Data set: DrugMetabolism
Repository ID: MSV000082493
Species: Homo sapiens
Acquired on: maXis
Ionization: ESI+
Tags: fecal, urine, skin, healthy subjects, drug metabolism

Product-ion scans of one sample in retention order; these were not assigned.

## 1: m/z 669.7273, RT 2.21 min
m/z 204.085 | 18.8 / 220.057 | 22.2 / 238.070 | 34.5 / 337.103 | 17.1 / 340.105 | 14.1 / 358.116 | 69.5 / 359.119 | 25.6 / 376.134 | 16.6 / 400.124 | 100.0 / 401.126 | 38.2 / 418.135 | 16.8 / 579.208 | 26.0 / 621.205 | 20.0 / 622.031 | 34.3

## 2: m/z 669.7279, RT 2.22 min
m/z 179.034 | 26.0 / 186.079 | 12.0 / 204.086 | 31.4 / 220.058 | 12.2 / 340.114 | 18.4 / 358.115 | 86.6 / 359.116 | 20.1 / 376.127 | 25.2 / 400.127 | 100.0 / 401.126 | 19.8 / 418.138 | 23.3 / 579.200 | 20.1 / 580.208 | 13.9 / 621.210 | 28.5

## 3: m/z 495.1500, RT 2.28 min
m/z 154.108 | 10.4 / 185.079 | 56.6 / 227.094 | 21.3 / 241.145 | 10.6 / 251.089 | 16.5 / 259.084 | 10.1 / 297.096 | 11.2 / 337.105 | 17.6 / 355.104 | 10.1 / 434.147 | 10.9 / 478.215 | 10.6 / 493.135 | 11.2 / 493.218 | 10.1 / 495.152 | 100.0

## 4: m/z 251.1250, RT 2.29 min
m/z 103.054 | 9.9 / 117.066 | 6.4 / 125.058 | 10.3 / 134.978 | 7.4 / 153.051 | 10.6 / 191.037 | 6.7 / 207.071 | 7.0 / 208.055 | 9.9 / 209.130 | 10.6 / 217.122 | 7.4 / 229.077 | 11.9 / 232.110 | 6.7 / 234.048 | 6.7 / 251.122 | 100.0

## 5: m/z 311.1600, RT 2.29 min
m/z 85.097 | 4.8 / 115.080 | 4.0 / 122.116 | 4.2 / 133.035 | 4.4 / 211.105 | 10.2 / 223.056 | 4.5 / 237.124 | 5.0 / 243.065 | 4.3 / 292.056 | 4.9 / 293.119 | 4.2 / 293.158 | 5.0 / 295.191 | 7.7 / 309.178 | 14.1 / 311.158 | 100.0

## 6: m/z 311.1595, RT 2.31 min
m/z 85.096 | 6.6 / 137.039 | 5.9 / 181.076 | 5.4 / 198.118 | 6.4 / 209.135 | 6.8 / 223.143 | 5.6 / 256.188 | 5.4 / 257.094 | 5.6 / 261.071 | 5.6 / 278.870 | 6.4 / 292.091 | 13.9 / 309.132 | 9.1 / 309.181 | 100.0 / 311.162 | 87.8

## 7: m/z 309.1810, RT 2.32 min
m/z 86.061 | 4.3 / 101.029 | 4.4 / 114.051 | 6.0 / 125.053 | 4.2 / 164.133 | 4.2 / 193.100 | 4.1 / 194.116 | 6.1 / 221.237 | 4.3 / 241.035 | 4.2 / 247.060 | 6.7 / 295.823 | 6.3 / 307.117 | 5.7 / 307.163 | 15.4 / 309.181 | 100.0

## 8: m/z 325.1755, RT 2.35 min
m/z 84.074 | 4.3 / 98.057 | 4.5 / 142.086 | 4.3 / 166.103 | 4.0 / 175.039 | 4.0 / 183.100 | 5.3 / 225.118 | 4.7 / 234.152 | 4.5 / 253.185 | 4.1 / 260.088 | 5.3 / 290.162 | 4.3 / 308.129 | 5.0 / 323.160 | 4.5 / 325.173 | 100.0

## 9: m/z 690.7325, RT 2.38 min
m/z 150.052 | 5.0 / 178.046 | 12.6 / 196.057 | 4.9 / 204.084 | 8.4 / 238.072 | 21.3 / 280.082 | 7.6 / 298.090 | 5.4 / 340.104 | 12.1 / 358.106 | 4.7 / 400.124 | 100.0 / 401.129 | 26.0 / 418.135 | 11.6 / 621.211 | 14.9 / 622.217 | 13.3

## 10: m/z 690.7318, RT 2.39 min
m/z 178.046 | 15.7 / 182.037 | 15.1 / 220.064 | 12.2 / 238.068 | 23.8 / 239.073 | 10.5 / 280.080 | 15.3 / 298.092 | 10.5 / 357.122 | 9.4 / 358.118 | 11.1 / 398.111 | 9.2 / 400.126 | 100.0 / 401.129 | 17.7 / 418.126 | 14.9 / 621.214 | 20.7

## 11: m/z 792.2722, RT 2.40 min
m/z 204.084 | 32.0 / 278.127 | 12.9 / 280.084 | 17.7 / 359.100 | 10.0 / 400.124 | 100.0 / 401.125 | 25.4 / 418.125 | 18.9 / 419.137 | 16.9 / 435.040 | 12.6 / 435.153 | 12.0 / 561.271 | 12.9 / 621.216 | 41.7 / 648.951 | 11.4 / 783.253 | 16.0

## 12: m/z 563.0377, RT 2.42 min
m/z 267.103 | 4.9 / 271.036 | 7.1 / 293.013 | 100.0 / 293.098 | 5.3 / 294.013 | 12.2 / 295.009 | 10.0 / 295.119 | 6.8 / 296.023 | 6.2 / 297.135 | 4.7 / 351.227 | 5.4 / 481.258 | 9.2 / 483.016 | 5.0 / 543.185 | 4.9 / 561.224 | 7.6

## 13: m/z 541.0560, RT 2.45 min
m/z 156.008 | 7.8 / 271.032 | 100.0 / 272.033 | 10.4 / 273.029 | 8.9 / 283.150 | 4.1 / 337.102 | 5.0 / 538.173 | 4.4 / 538.221 | 4.9 / 539.182 | 4.5 / 539.242 | 5.9

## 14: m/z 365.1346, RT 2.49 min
m/z 161.060 | 2.5 / 168.095 | 2.4 / 180.104 | 2.6 / 243.099 | 3.3 / 244.100 | 2.5 / 269.184 | 2.0 / 278.079 | 2.1 / 293.136 | 3.5 / 294.195 | 2.5 / 347.173 | 2.3 / 356.213 | 2.5 / 363.198 | 18.6 / 363.259 | 3.0 / 365.135 | 100.0

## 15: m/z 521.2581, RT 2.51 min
m/z 81.052 | 7.6 / 165.020 | 7.6 / 202.116 | 8.9 / 206.078 | 8.3 / 273.005 | 7.8 / 337.100 | 13.6 / 407.445 | 11.4 / 440.486 | 7.8 / 458.236 | 10.5 / 501.063 | 7.8 / 501.784 | 7.8 / 518.217 | 7.8 / 519.193 | 9.6 / 521.253 | 100.0

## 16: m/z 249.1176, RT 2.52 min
m/z 160.110 | 8.0 / 172.052 | 13.1 / 174.052 | 6.7 / 174.072 | 6.7 / 197.012 | 8.8 / 203.072 | 8.8 / 204.044 | 7.2 / 223.072 | 9.6 / 223.112 | 8.5 / 227.059 | 8.5 / 227.097 | 8.8 / 233.049 | 7.5 / 233.123 | 7.2 / 249.116 | 100.0

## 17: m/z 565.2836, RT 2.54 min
m/z 199.073 | 1.2 / 249.073 | 6.0 / 337.104 | 20.7 / 337.151 | 1.4 / 338.115 | 3.8 / 527.158 | 1.4 / 545.294 | 1.4 / 548.190 | 1.5 / 562.243 | 2.9 / 563.139 | 6.1 / 563.258 | 1.1 / 563.300 | 2.1 / 563.772 | 1.1 / 565.284 | 100.0

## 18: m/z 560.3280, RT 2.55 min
m/z 133.085 | 18.0 / 149.058 | 23.8 / 249.070 | 34.1 / 337.110 | 85.1 / 338.110 | 22.2 / 403.199 | 15.3 / 484.531 | 18.8 / 528.163 | 18.4 / 543.298 | 100.0 / 544.308 | 19.5 / 545.312 | 19.2 / 548.705 | 19.5 / 557.183 | 25.3 / 560.328 | 56.0

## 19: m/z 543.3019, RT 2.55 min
m/z 177.113 | 22.0 / 181.048 | 16.2 / 230.078 | 16.5 / 233.081 | 10.2 / 239.146 | 10.2 / 261.129 | 17.3 / 313.139 | 11.0 / 337.103 | 100.0 / 505.055 | 12.9 / 524.255 | 11.0 / 540.243 | 12.6 / 541.185 | 61.5 / 541.259 | 71.1 / 543.302 | 50.8

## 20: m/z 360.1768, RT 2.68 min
m/z 89.055 | 2.9 / 111.041 | 3.1 / 118.083 | 3.6 / 122.065 | 3.1 / 156.076 | 3.4 / 163.074 | 33.9 / 288.110 | 3.5 / 295.134 | 3.4 / 299.127 | 3.0 / 307.179 | 4.3 / 338.685 | 3.1 / 358.135 | 2.8 / 358.169 | 4.6 / 360.176 | 100.0

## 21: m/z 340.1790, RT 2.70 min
m/z 163.072 | 19.9 / 256.828 | 3.9 / 337.099 | 3.9 / 337.672 | 4.5 / 338.105 | 84.0 / 338.162 | 5.8 / 340.178 | 100.0

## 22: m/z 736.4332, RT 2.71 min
m/z 87.039 | 10.3 / 89.055 | 6.9 / 133.083 | 28.2 / 155.070 | 14.4 / 177.113 | 18.3 / 217.099 | 8.0 / 239.158 | 11.4 / 264.119 | 6.8 / 455.246 | 13.0 / 501.682 | 8.3 / 605.217 | 7.8 / 719.401 | 40.5 / 720.412 | 35.4 / 736.431 | 100.0

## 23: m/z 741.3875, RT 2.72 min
m/z 126.094 | 1.6 / 203.082 | 1.7 / 570.529 | 1.8 / 590.613 | 1.5 / 618.625 | 1.7 / 699.221 | 1.7 / 715.122 | 1.7 / 720.223 | 1.9 / 720.411 | 2.7 / 720.919 | 1.5 / 727.241 | 1.9 / 738.435 | 3.8 / 739.440 | 1.5 / 741.387 | 100.0

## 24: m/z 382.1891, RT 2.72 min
m/z 89.055 | 5.2 / 116.066 | 5.4 / 220.044 | 9.2 / 238.052 | 10.3 / 251.136 | 5.4 / 267.062 | 4.1 / 325.138 | 4.5 / 330.003 | 4.4 / 363.108 | 4.3 / 364.105 | 4.1 / 371.697 | 3.5 / 380.178 | 6.1 / 380.212 | 6.4 / 382.188 | 100.0

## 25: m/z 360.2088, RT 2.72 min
m/z 89.056 | 41.7 / 105.029 | 11.3 / 122.061 | 9.4 / 133.085 | 18.6 / 144.074 | 11.9 / 163.075 | 100.0 / 164.078 | 16.8 / 166.088 | 34.8 / 177.110 | 9.8 / 188.103 | 14.7 / 221.141 | 19.6 / 337.171 | 14.7 / 351.199 | 10.2 / 358.210 | 11.0

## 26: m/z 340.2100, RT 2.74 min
m/z 89.055 | 20.7 / 133.082 | 19.0 / 163.073 | 31.4 / 177.112 | 6.5 / 226.087 | 4.5 / 309.129 | 4.6 / 338.110 | 100.0 / 338.214 | 4.3

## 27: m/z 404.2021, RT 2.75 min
m/z 89.054 | 8.3 / 116.069 | 3.6 / 133.077 | 2.8 / 155.074 | 2.8 / 230.117 | 4.4 / 233.094 | 3.5 / 252.128 | 7.2 / 376.826 | 3.1 / 381.132 | 3.5 / 393.206 | 3.1 / 393.714 | 7.6 / 401.692 | 6.7 / 402.187 | 4.0 / 404.202 | 100.0

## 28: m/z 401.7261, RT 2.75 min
m/z 89.055 | 62.1 / 129.047 | 36.8 / 133.087 | 100.0 / 188.108 | 46.3 / 252.119 | 63.2 / 253.133 | 52.6 / 269.130 | 40.0 / 293.196 | 41.1 / 296.150 | 50.5 / 302.075 | 38.9 / 391.193 | 36.8 / 393.204 | 71.6 / 393.714 | 53.7 / 399.287 | 40.0

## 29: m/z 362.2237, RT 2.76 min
m/z 80.050 | 12.4 / 89.056 | 98.0 / 102.063 | 29.2 / 111.068 | 7.3 / 124.076 | 16.5 / 133.084 | 74.1 / 146.090 | 10.2 / 155.097 | 51.8 / 163.074 | 100.0 / 177.117 | 29.4 / 232.077 | 8.0 / 296.118 | 8.4 / 342.076 | 7.8 / 360.182 | 16.9

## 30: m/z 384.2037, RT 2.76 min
m/z 89.054 | 3.5 / 132.097 | 2.6 / 133.085 | 4.7 / 144.075 | 4.9 / 177.106 | 3.1 / 185.112 | 3.7 / 300.096 | 3.2 / 337.079 | 2.9 / 367.207 | 3.4 / 373.718 | 3.2 / 381.709 | 3.1 / 382.191 | 6.7 / 382.700 | 2.7 / 384.205 | 100.0

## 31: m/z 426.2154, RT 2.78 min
m/z 87.039 | 2.2 / 89.054 | 2.8 / 133.084 | 1.5 / 165.077 | 1.6 / 243.119 | 1.5 / 274.144 | 1.7 / 303.145 | 1.8 / 349.179 | 1.7 / 366.729 | 1.6 / 393.207 | 1.8 / 415.227 | 4.3 / 423.710 | 2.3 / 424.195 | 1.6 / 426.215 | 100.0

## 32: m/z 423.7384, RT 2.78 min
m/z 89.057 | 88.6 / 133.080 | 68.0 / 166.086 | 34.0 / 175.095 | 38.7 / 177.113 | 35.3 / 208.099 | 38.0 / 230.114 | 53.3 / 252.130 | 54.7 / 274.140 | 62.7 / 391.191 | 36.7 / 404.733 | 49.3 / 415.222 | 100.0 / 415.720 | 50.7 / 422.235 | 40.0

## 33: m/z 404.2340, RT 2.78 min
m/z 85.024 | 22.0 / 89.056 | 100.0 / 111.041 | 25.2 / 133.082 | 81.8 / 144.074 | 31.3 / 177.111 | 34.1 / 179.135 | 21.5 / 207.121 | 23.8 / 263.151 | 23.8 / 385.131 | 28.5 / 393.210 | 22.4 / 395.226 | 28.0 / 395.731 | 21.5 / 402.109 | 24.8

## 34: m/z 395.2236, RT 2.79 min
m/z 89.055 | 100.0 / 133.082 | 80.7 / 144.073 | 68.2 / 166.087 | 34.1 / 177.110 | 71.7 / 178.110 | 25.6 / 188.105 | 31.6 / 210.114 | 27.6 / 221.142 | 17.5 / 232.130 | 18.1 / 272.127 | 53.4 / 273.133 | 15.3 / 283.173 | 14.5 / 393.195 | 32.3

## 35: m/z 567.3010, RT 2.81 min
m/z 89.052 | 3.0 / 133.083 | 6.1 / 136.072 | 2.9 / 177.096 | 3.5 / 180.102 | 4.3 / 337.105 | 4.3 / 349.181 | 3.8 / 556.307 | 7.5 / 556.838 | 4.2 / 557.311 | 4.6 / 564.291 | 17.9 / 564.789 | 15.8 / 565.315 | 4.7 / 567.299 | 100.0

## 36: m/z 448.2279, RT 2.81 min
m/z 89.055 | 7.8 / 133.083 | 3.4 / 211.095 | 4.4 / 252.123 | 3.1 / 261.123 | 3.4 / 262.110 | 3.6 / 274.138 | 4.0 / 391.196 | 4.3 / 415.209 | 3.2 / 437.239 | 6.1 / 445.721 | 6.7 / 446.179 | 3.1 / 446.216 | 4.5 / 448.230 | 100.0

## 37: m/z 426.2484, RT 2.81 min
m/z 89.056 | 90.8 / 124.076 | 24.8 / 133.083 | 100.0 / 144.076 | 28.1 / 166.090 | 56.2 / 175.100 | 38.4 / 177.109 | 43.4 / 180.099 | 22.3 / 188.102 | 33.9 / 225.105 | 20.7 / 254.146 | 23.1 / 283.171 | 27.7 / 305.180 | 32.2 / 417.241 | 43.8

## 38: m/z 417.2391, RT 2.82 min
m/z 89.057 | 100.0 / 133.082 | 88.4 / 144.075 | 61.5 / 166.090 | 28.6 / 177.112 | 50.6 / 188.100 | 70.8 / 199.127 | 17.3 / 210.119 | 35.5 / 221.139 | 26.9 / 232.128 | 17.0 / 263.079 | 38.5 / 406.255 | 15.8 / 415.182 | 23.0 / 417.238 | 38.5

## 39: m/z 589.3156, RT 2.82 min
m/z 89.054 | 7.7 / 133.083 | 8.8 / 177.110 | 6.1 / 217.103 | 3.8 / 243.122 | 3.7 / 261.132 | 4.3 / 349.182 | 2.8 / 393.209 | 3.4 / 578.320 | 8.1 / 578.819 | 7.4 / 586.301 | 18.0 / 586.807 | 14.1 / 587.302 | 8.3 / 589.313 | 100.0

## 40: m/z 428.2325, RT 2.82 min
m/z 105.031 | 3.4 / 129.063 | 3.8 / 166.089 | 4.3 / 180.103 | 5.4 / 199.115 | 3.6 / 210.118 | 4.2 / 221.136 | 4.1 / 228.084 | 3.4 / 232.133 | 4.6 / 352.129 | 4.2 / 418.753 | 3.9 / 426.147 | 5.1 / 426.217 | 15.1 / 428.232 | 100.0

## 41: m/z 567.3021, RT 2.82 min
m/z 87.041 | 13.3 / 89.054 | 21.9 / 113.057 | 10.0 / 133.084 | 28.5 / 156.078 | 6.2 / 177.110 | 23.9 / 239.146 | 7.3 / 243.124 | 11.1 / 337.099 | 8.6 / 556.807 | 6.2 / 564.289 | 18.1 / 564.799 | 9.8 / 565.289 | 8.2 / 567.298 | 100.0

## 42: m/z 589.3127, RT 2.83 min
m/z 89.056 | 3.2 / 133.083 | 9.0 / 177.109 | 6.3 / 239.149 | 2.3 / 243.122 | 3.6 / 481.265 | 3.6 / 578.321 | 19.9 / 578.819 | 14.6 / 579.329 | 3.4 / 579.828 | 3.0 / 586.304 | 19.8 / 586.805 | 10.6 / 587.319 | 10.9 / 589.313 | 100.0

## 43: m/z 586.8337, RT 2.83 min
m/z 89.055 | 100.0 / 133.082 | 64.8 / 155.065 | 21.1 / 173.076 | 29.6 / 177.114 | 47.5 / 217.109 | 31.3 / 331.174 | 22.9 / 349.182 | 42.3 / 375.193 | 23.9 / 393.201 | 29.6 / 481.264 | 23.2 / 578.327 | 51.4 / 578.822 | 62.7 / 579.827 | 31.7

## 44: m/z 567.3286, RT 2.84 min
m/z 89.055 | 100.0 / 111.041 | 32.5 / 133.085 | 59.5 / 134.089 | 44.7 / 175.092 | 26.1 / 195.123 | 36.3 / 199.097 | 26.1 / 287.148 | 27.8 / 337.101 | 46.0 / 472.518 | 31.2 / 556.300 | 35.0 / 556.810 | 52.3 / 564.290 | 33.3 / 565.300 | 26.6

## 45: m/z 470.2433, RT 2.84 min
m/z 89.054 | 16.1 / 133.087 | 10.7 / 156.073 | 8.8 / 188.100 | 5.7 / 305.146 | 6.3 / 347.169 | 5.6 / 385.136 | 5.7 / 427.110 | 5.6 / 433.071 | 8.5 / 467.239 | 9.2 / 468.220 | 8.4 / 468.251 | 7.5 / 468.301 | 5.6 / 470.245 | 100.0

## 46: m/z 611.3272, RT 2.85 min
m/z 89.055 | 4.8 / 133.085 | 7.7 / 177.112 | 3.1 / 287.148 | 2.3 / 393.210 | 2.5 / 437.235 | 2.6 / 470.271 | 2.6 / 600.332 | 12.4 / 600.835 | 8.1 / 601.338 | 4.5 / 608.317 | 18.2 / 608.819 | 11.9 / 609.329 | 11.7 / 611.327 | 100.0

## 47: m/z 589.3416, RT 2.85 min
m/z 89.057 | 39.7 / 133.084 | 100.0 / 177.111 | 14.2 / 180.103 | 14.2 / 195.119 | 9.1 / 243.120 | 18.9 / 287.147 | 15.9 / 327.201 | 10.0 / 331.175 | 15.1 / 349.191 | 11.3 / 578.319 | 19.6 / 578.822 | 21.3 / 586.305 | 22.7 / 586.804 | 18.6

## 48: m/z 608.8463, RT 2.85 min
m/z 89.056 | 31.5 / 133.083 | 48.2 / 177.109 | 17.6 / 243.121 | 12.9 / 305.159 | 13.7 / 345.183 | 21.5 / 365.139 | 15.5 / 470.265 | 16.2 / 486.264 | 14.7 / 589.336 | 12.7 / 598.358 | 17.3 / 600.335 | 100.0 / 600.837 | 68.0 / 601.337 | 11.6

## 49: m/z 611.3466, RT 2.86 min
m/z 89.057 | 50.5 / 133.084 | 100.0 / 177.111 | 58.9 / 239.149 | 22.1 / 283.177 | 24.0 / 327.203 | 18.2 / 331.176 | 22.6 / 415.252 | 14.1 / 470.265 | 34.5 / 600.331 | 25.2 / 600.832 | 30.9 / 608.313 | 56.9 / 608.823 | 70.4 / 609.320 | 46.2

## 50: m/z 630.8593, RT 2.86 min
m/z 89.056 | 35.6 / 133.084 | 43.2 / 177.113 | 20.6 / 217.103 | 11.5 / 261.131 | 23.3 / 349.188 | 13.1 / 437.238 | 13.7 / 525.291 | 14.7 / 611.347 | 11.9 / 619.866 | 15.3 / 620.875 | 11.4 / 622.346 | 100.0 / 622.854 | 48.2 / 623.346 | 20.2

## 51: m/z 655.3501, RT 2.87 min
m/z 89.056 | 8.8 / 133.083 | 11.5 / 177.110 | 6.3 / 239.150 | 6.6 / 337.105 | 52.5 / 338.108 | 42.5 / 339.112 | 13.8 / 644.360 | 9.6 / 644.861 | 8.1 / 645.378 | 3.4 / 652.344 | 10.3 / 652.846 | 17.2 / 653.340 | 14.0 / 655.354 | 100.0

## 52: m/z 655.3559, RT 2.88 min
m/z 89.056 | 4.2 / 133.084 | 9.0 / 177.111 | 2.8 / 337.106 | 14.6 / 338.106 | 16.0 / 339.109 | 3.0 / 393.209 | 2.9 / 644.357 | 11.9 / 644.861 | 10.2 / 645.366 | 5.1 / 652.341 | 22.1 / 652.845 | 17.4 / 653.365 | 5.8 / 655.351 | 100.0

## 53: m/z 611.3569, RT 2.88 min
m/z 89.056 | 61.8 / 91.041 | 29.0 / 133.081 | 91.2 / 177.111 | 100.0 / 180.098 | 29.4 / 239.148 | 37.8 / 287.149 | 36.3 / 327.200 | 31.7 / 337.109 | 50.0 / 600.331 | 34.7 / 600.827 | 34.0 / 608.309 | 50.0 / 609.266 | 37.4 / 609.319 | 40.1

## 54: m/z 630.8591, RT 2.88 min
m/z 87.039 | 19.8 / 89.056 | 86.8 / 131.068 | 32.2 / 133.084 | 100.0 / 177.112 | 61.5 / 201.109 | 21.9 / 287.152 | 28.7 / 331.183 | 26.1 / 371.234 | 19.6 / 611.363 | 21.7 / 619.877 | 19.2 / 622.344 | 69.6 / 622.847 | 62.5 / 623.356 | 24.3

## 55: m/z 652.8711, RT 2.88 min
m/z 89.056 | 8.0 / 133.082 | 7.2 / 177.113 | 4.6 / 337.104 | 100.0 / 338.108 | 17.4 / 644.359 | 14.2 / 644.863 | 9.7

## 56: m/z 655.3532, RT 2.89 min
m/z 89.056 | 5.8 / 133.083 | 9.3 / 177.110 | 4.5 / 243.124 | 2.7 / 337.105 | 14.8 / 338.110 | 15.4 / 339.112 | 3.4 / 644.360 | 16.1 / 644.862 | 10.9 / 645.364 | 5.8 / 652.343 | 16.3 / 652.846 | 17.0 / 653.351 | 8.0 / 655.351 | 100.0

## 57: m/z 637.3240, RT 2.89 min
m/z 89.057 | 7.3 / 133.084 | 4.1 / 195.118 | 3.9 / 337.113 | 4.2 / 343.166 | 16.7 / 344.173 | 43.2 / 345.176 | 11.9 / 468.244 | 4.0 / 469.256 | 12.3 / 512.234 | 8.1 / 633.839 | 19.5 / 634.336 | 9.7 / 634.844 | 4.8 / 637.323 | 100.0

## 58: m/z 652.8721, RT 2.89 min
m/z 89.055 | 10.3 / 133.083 | 21.8 / 177.110 | 7.7 / 337.105 | 100.0 / 338.107 | 21.7 / 644.362 | 11.9 / 644.861 | 7.7

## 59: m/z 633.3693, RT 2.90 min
m/z 89.055 | 30.9 / 131.068 | 20.7 / 133.084 | 100.0 / 177.108 | 37.2 / 239.148 | 15.5 / 331.176 | 12.5 / 343.162 | 34.1 / 344.172 | 53.2 / 345.183 | 12.4 / 469.255 | 25.6 / 622.340 | 21.8 / 622.847 | 12.4 / 630.329 | 45.9 / 630.836 | 24.9

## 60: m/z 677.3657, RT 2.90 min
m/z 89.056 | 6.6 / 133.083 | 9.7 / 177.110 | 3.8 / 305.154 | 3.5 / 337.107 | 9.3 / 365.138 | 16.6 / 366.139 | 3.4 / 666.375 | 16.6 / 666.872 | 10.1 / 667.376 | 5.6 / 674.356 | 18.8 / 674.867 | 14.6 / 675.389 | 7.8 / 677.365 | 100.0

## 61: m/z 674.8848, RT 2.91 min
m/z 89.056 | 43.5 / 133.083 | 100.0 / 177.107 | 44.5 / 221.140 | 22.8 / 305.160 | 21.8 / 337.105 | 36.4 / 365.136 | 64.1 / 393.209 | 23.1 / 437.236 | 25.1 / 481.262 | 28.2 / 525.291 | 27.9 / 666.373 | 84.2 / 666.874 | 64.1 / 667.378 | 33.5

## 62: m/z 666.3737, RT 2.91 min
m/z 89.056 | 33.5 / 133.084 | 100.0 / 177.111 | 24.8 / 243.123 | 25.7 / 337.104 | 26.0 / 349.184 | 29.8 / 393.212 | 38.9 / 437.237 | 38.2 / 481.260 | 26.6 / 525.283 | 31.7 / 655.375 | 44.5 / 655.879 | 24.5 / 664.306 | 25.1 / 666.372 | 93.8

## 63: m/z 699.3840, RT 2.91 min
m/z 89.055 | 4.2 / 133.082 | 6.4 / 177.110 | 6.1 / 261.131 | 1.8 / 287.152 | 2.1 / 393.216 | 1.7 / 481.261 | 4.2 / 688.389 | 11.2 / 688.887 | 7.0 / 689.386 | 5.0 / 696.367 | 12.8 / 696.878 | 15.0 / 697.378 | 6.4 / 699.376 | 100.0

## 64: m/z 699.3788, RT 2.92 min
m/z 89.055 | 4.1 / 133.083 | 5.8 / 177.112 | 4.8 / 305.154 | 1.9 / 393.212 | 2.7 / 437.231 | 2.3 / 481.259 | 2.4 / 688.385 | 15.5 / 688.887 | 10.1 / 689.390 | 5.3 / 696.368 | 20.8 / 696.885 | 20.2 / 697.395 | 10.5 / 699.378 | 100.0

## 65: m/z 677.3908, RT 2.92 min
m/z 89.056 | 87.8 / 133.084 | 100.0 / 177.112 | 84.8 / 221.137 | 29.7 / 243.124 | 22.5 / 287.150 | 26.4 / 337.104 | 38.9 / 365.135 | 82.0 / 366.142 | 39.6 / 666.380 | 43.4 / 666.873 | 37.0 / 674.357 | 59.3 / 674.858 | 71.4 / 675.369 | 37.5

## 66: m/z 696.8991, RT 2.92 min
m/z 89.054 | 43.5 / 133.083 | 100.0 / 177.110 | 43.0 / 199.099 | 22.9 / 283.173 | 19.2 / 393.211 | 21.8 / 437.238 | 36.0 / 481.266 | 17.2 / 677.390 | 22.6 / 685.909 | 33.1 / 688.383 | 75.5 / 688.887 | 75.5 / 689.382 | 16.5 / 694.932 | 14.8

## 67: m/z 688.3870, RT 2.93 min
m/z 89.055 | 75.0 / 133.084 | 64.9 / 155.065 | 18.8 / 177.111 | 45.2 / 393.208 | 36.0 / 437.236 | 21.7 / 459.258 | 23.8 / 569.322 | 24.4 / 677.387 | 28.6 / 678.396 | 33.6 / 685.359 | 27.4 / 685.915 | 53.3 / 686.409 | 39.9 / 688.391 | 100.0

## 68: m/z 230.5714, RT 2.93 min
m/z 105.030 | 100.0 / 106.034 | 7.2 / 149.057 | 23.3 / 150.060 | 30.5 / 160.989 | 6.7 / 163.028 | 11.3 / 178.999 | 14.2 / 181.036 | 19.5 / 197.010 | 38.3 / 207.055 | 14.4 / 212.097 | 7.5 / 215.022 | 60.1 / 225.064 | 16.3

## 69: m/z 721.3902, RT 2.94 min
m/z 87.040 | 2.7 / 89.056 | 6.3 / 133.084 | 12.8 / 177.110 | 6.4 / 239.149 | 2.6 / 283.173 | 2.3 / 437.234 | 2.7 / 710.394 | 8.7 / 710.902 | 6.1 / 711.402 | 2.9 / 718.381 | 20.0 / 718.898 | 10.4 / 719.403 | 7.5 / 721.390 | 100.0

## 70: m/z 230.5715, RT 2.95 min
m/z 105.030 | 100.0 / 106.033 | 16.7 / 149.060 | 21.6 / 150.061 | 20.3 / 160.991 | 6.1 / 163.027 | 19.4 / 179.001 | 8.7 / 181.037 | 18.4 / 197.011 | 44.8 / 207.053 | 6.4 / 212.094 | 5.7 / 215.022 | 40.0 / 225.067 | 14.1

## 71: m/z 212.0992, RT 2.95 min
m/z 105.030 | 26.7 / 149.058 | 100.0 / 150.061 | 10.1

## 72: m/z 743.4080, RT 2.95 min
m/z 89.055 | 5.7 / 133.083 | 12.0 / 177.115 | 4.6 / 243.121 | 2.7 / 375.200 | 3.6 / 481.261 | 3.9 / 525.289 | 3.0 / 732.416 | 8.4 / 732.920 | 5.7 / 733.416 | 3.0 / 740.392 | 14.7 / 740.906 | 19.0 / 741.404 | 11.6 / 743.403 | 100.0

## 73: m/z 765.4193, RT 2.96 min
m/z 89.055 | 7.6 / 133.084 | 5.3 / 177.109 | 4.5 / 217.104 | 2.4 / 305.158 | 3.3 / 393.209 | 3.4 / 569.306 | 2.5 / 754.424 | 13.6 / 754.931 | 8.5 / 755.425 | 7.4 / 762.409 | 14.9 / 762.933 | 27.5 / 763.434 | 14.6 / 765.417 | 100.0

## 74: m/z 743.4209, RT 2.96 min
m/z 89.056 | 47.3 / 133.084 | 100.0 / 177.112 | 62.7 / 221.140 | 15.8 / 415.253 | 18.5 / 419.232 | 19.2 / 437.235 | 27.7 / 481.261 | 19.2 / 732.416 | 49.0 / 732.913 | 28.5 / 740.393 | 50.2 / 740.914 | 61.5 / 741.410 | 52.7 / 741.906 | 31.2

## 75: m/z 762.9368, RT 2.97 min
m/z 89.055 | 56.2 / 133.083 | 94.9 / 177.109 | 27.3 / 261.130 | 22.7 / 393.216 | 32.2 / 525.288 | 29.9 / 569.314 | 24.5 / 752.441 | 25.8 / 752.938 | 20.9 / 754.429 | 70.1 / 754.924 | 100.0 / 755.421 | 34.5 / 760.448 | 30.4 / 760.960 | 25.3

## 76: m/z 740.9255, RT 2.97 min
m/z 89.056 | 51.9 / 133.083 | 100.0 / 177.111 | 71.1 / 199.097 | 14.7 / 221.138 | 26.2 / 250.141 | 13.4 / 283.176 | 40.3 / 331.173 | 19.4 / 463.257 | 16.3 / 729.930 | 21.7 / 732.415 | 41.1 / 732.903 | 30.4 / 733.415 | 15.3 / 740.929 | 36.4

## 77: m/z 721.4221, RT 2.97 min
m/z 87.040 | 30.6 / 89.056 | 73.4 / 133.084 | 100.0 / 177.114 | 89.2 / 239.146 | 35.0 / 269.139 | 38.4 / 338.200 | 33.5 / 365.139 | 22.7 / 481.257 | 23.2 / 677.404 | 25.6 / 710.396 | 41.4 / 718.382 | 60.1 / 718.884 | 52.7 / 719.913 | 38.9

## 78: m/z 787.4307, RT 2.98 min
m/z 89.053 | 3.7 / 133.084 | 9.2 / 177.112 | 5.0 / 243.127 | 2.7 / 393.213 | 3.9 / 419.221 | 4.0 / 481.263 | 2.9 / 526.301 | 2.5 / 776.440 | 11.1 / 776.938 | 6.7 / 784.422 | 14.2 / 784.934 | 17.9 / 785.455 | 13.3 / 787.429 | 100.0

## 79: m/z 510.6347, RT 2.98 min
m/z 87.040 | 42.1 / 89.057 | 99.0 / 91.070 | 12.9 / 111.038 | 12.7 / 117.088 | 10.4 / 131.067 | 11.5 / 133.084 | 100.0 / 134.083 | 16.6 / 177.112 | 54.6 / 180.102 | 14.3 / 283.175 | 22.1 / 337.107 | 21.3 / 481.260 | 12.7 / 503.305 | 10.6

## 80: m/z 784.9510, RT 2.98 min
m/z 87.041 | 15.7 / 89.057 | 25.7 / 133.083 | 58.8 / 177.110 | 32.3 / 283.180 | 20.5 / 371.227 | 13.1 / 437.241 | 22.0 / 773.962 | 18.7 / 774.460 | 20.7 / 776.437 | 51.6 / 776.948 | 55.8 / 777.455 | 17.4 / 782.478 | 21.8 / 784.940 | 100.0

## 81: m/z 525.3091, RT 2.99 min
m/z 87.040 | 16.1 / 89.055 | 100.0 / 102.065 | 7.6 / 133.084 | 74.8 / 135.069 | 8.3 / 177.109 | 32.8 / 199.124 | 9.2 / 221.138 | 12.3 / 327.200 | 10.4 / 328.201 | 8.0 / 371.235 | 7.6 / 404.181 | 7.9 / 459.277 | 9.2 / 523.269 | 8.3

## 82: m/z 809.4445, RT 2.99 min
m/z 89.056 | 5.9 / 133.083 | 9.1 / 180.098 | 3.3 / 349.187 | 5.3 / 374.187 | 3.3 / 463.260 | 3.9 / 481.267 | 5.5 / 657.362 | 3.4 / 798.946 | 6.5 / 799.458 | 3.3 / 806.435 | 6.1 / 806.968 | 25.6 / 807.463 | 16.5 / 809.441 | 100.0

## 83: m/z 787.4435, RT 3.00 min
m/z 89.057 | 63.7 / 133.083 | 100.0 / 177.112 | 55.4 / 221.137 | 33.5 / 303.183 | 29.8 / 327.208 | 29.8 / 337.105 | 32.1 / 437.237 | 28.8 / 525.288 | 33.5 / 569.309 | 44.7 / 776.937 | 54.0 / 784.419 | 75.8 / 784.945 | 64.2 / 785.436 | 62.3

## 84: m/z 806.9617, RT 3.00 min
m/z 89.056 | 39.1 / 133.085 | 100.0 / 177.110 | 32.3 / 287.169 | 16.4 / 463.250 | 16.9 / 724.347 | 14.7 / 795.960 | 24.7 / 796.985 | 17.1 / 798.447 | 37.2 / 798.965 | 33.5 / 799.948 | 14.9 / 804.488 | 13.7 / 804.997 | 23.2 / 806.956 | 73.3

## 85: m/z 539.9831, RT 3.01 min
m/z 87.039 | 39.3 / 89.056 | 93.8 / 133.083 | 100.0 / 155.070 | 21.6 / 155.097 | 18.5 / 175.099 | 16.1 / 177.110 | 56.6 / 195.118 | 16.1 / 221.138 | 17.0 / 283.177 | 14.9 / 337.101 | 27.6 / 371.222 | 15.1 / 525.295 | 22.3 / 537.305 | 17.3

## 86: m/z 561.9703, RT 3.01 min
m/z 89.055 | 46.0 / 133.084 | 33.9 / 175.091 | 8.4 / 177.112 | 20.4 / 337.108 | 18.1 / 437.225 | 8.7 / 481.268 | 11.1 / 525.285 | 19.3 / 536.282 | 6.6 / 554.644 | 9.9 / 554.969 | 7.6 / 559.960 | 54.2 / 560.295 | 27.4 / 561.969 | 100.0

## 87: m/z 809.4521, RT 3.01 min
m/z 87.039 | 8.7 / 89.057 | 11.1 / 131.068 | 11.1 / 133.081 | 21.1 / 177.115 | 23.7 / 525.296 | 9.6 / 569.312 | 13.0 / 798.945 | 15.8 / 799.457 | 10.7 / 806.439 | 35.4 / 806.967 | 18.8 / 807.307 | 8.7 / 807.448 | 23.4 / 809.441 | 100.0

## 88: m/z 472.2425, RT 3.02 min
m/z 159.082 | 7.7 / 168.101 | 14.1 / 180.101 | 53.1 / 261.109 | 6.2 / 293.185 | 10.0 / 294.185 | 10.8 / 303.172 | 94.2 / 304.179 | 15.5 / 345.143 | 11.1 / 346.125 | 6.1 / 347.162 | 100.0 / 348.164 | 14.3 / 469.284 | 9.0 / 470.251 | 7.0

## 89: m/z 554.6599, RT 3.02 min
m/z 89.056 | 82.0 / 133.083 | 100.0 / 137.055 | 11.7 / 155.070 | 10.9 / 177.109 | 41.3 / 178.114 | 13.0 / 227.121 | 14.5 / 283.180 | 16.4 / 287.163 | 12.6 / 293.192 | 10.3 / 337.104 | 16.1 / 415.258 | 14.7 / 552.293 | 11.7 / 554.654 | 10.3

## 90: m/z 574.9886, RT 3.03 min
m/z 89.056 | 76.1 / 133.083 | 70.6 / 180.103 | 17.6 / 263.126 | 19.1 / 337.107 | 48.8 / 338.105 | 21.6 / 365.138 | 100.0 / 366.144 | 22.6 / 481.256 | 25.4 / 525.298 | 15.6 / 569.318 | 50.2 / 569.639 | 26.6 / 572.291 | 15.6 / 572.952 | 17.8

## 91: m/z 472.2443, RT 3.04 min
m/z 124.072 | 4.9 / 168.063 | 5.9 / 168.096 | 9.9 / 180.100 | 100.0 / 181.003 | 5.1 / 181.103 | 15.5 / 293.187 | 10.8 / 303.172 | 64.6 / 304.175 | 20.6 / 345.148 | 15.6 / 347.163 | 80.3 / 348.166 | 14.1 / 349.175 | 6.3 / 472.245 | 78.9
